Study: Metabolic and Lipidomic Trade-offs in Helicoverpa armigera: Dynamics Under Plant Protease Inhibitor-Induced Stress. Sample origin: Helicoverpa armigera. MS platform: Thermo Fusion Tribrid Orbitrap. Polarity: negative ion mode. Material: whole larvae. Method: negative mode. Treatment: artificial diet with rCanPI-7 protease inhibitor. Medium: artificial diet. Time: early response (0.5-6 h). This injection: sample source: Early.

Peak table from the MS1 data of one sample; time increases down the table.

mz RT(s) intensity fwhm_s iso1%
541.3681 397 2.9e4 14 35
537.9003 397 2.5e4 49 -
432.8651 397 2.3e4 67 -
362.2831 397 2.2e4 12 -
860.8475 397 2.0e4 38 -
372.3118 397 1.8e4 11 -
458.8687 397 1.7e4 81 -
854.8307 397 1.4e4 30 -
772.8029 397 1.2e4 40 -
327.2903 397 1.1e4 14 -
435.8938 397 1.0e4 49 -
635.2909 397 9.8e3 12 -
714.8440 399 5.0e4 58 -
792.8602 399 4.6e4 42 -
604.3639 399 4.0e4 16 31
718.8558 399 3.9e4 47 -
782.8316 399 3.3e4 38 -
570.8369 399 1.8e4 44 -
704.8154 399 1.7e4 45 -
716.8407 399 1.5e4 63 -
638.8242 399 1.4e4 45 -
730.8164 399 1.0e4 37 -
568.8402 400 2.8e4 45 -
636.8278 400 2.4e4 49 -
605.8879 400 1.9e4 47 -
594.8430 400 1.8e4 45 -
784.8285 400 1.2e4 51 -
496.9493 400 1.2e4 47 -
706.8117 400 1.1e4 45 -
721.5378 402 5.5e4 16 48
849.5851 402 1.9e4 25 48
928.8350 402 1.3e4 26 -
644.8516 402 1.3e4 45 -
411.3116 402 1.1e4 18 -
298.8872 402 1.1e4 65 -
596.3934 404 4.6e4 14 31
403.2641 404 2.0e4 18 37
926.5378 404 1.2e4 33 -
737.2544 406 6.6e4 18 40
805.2419 406 4.5e4 12 36
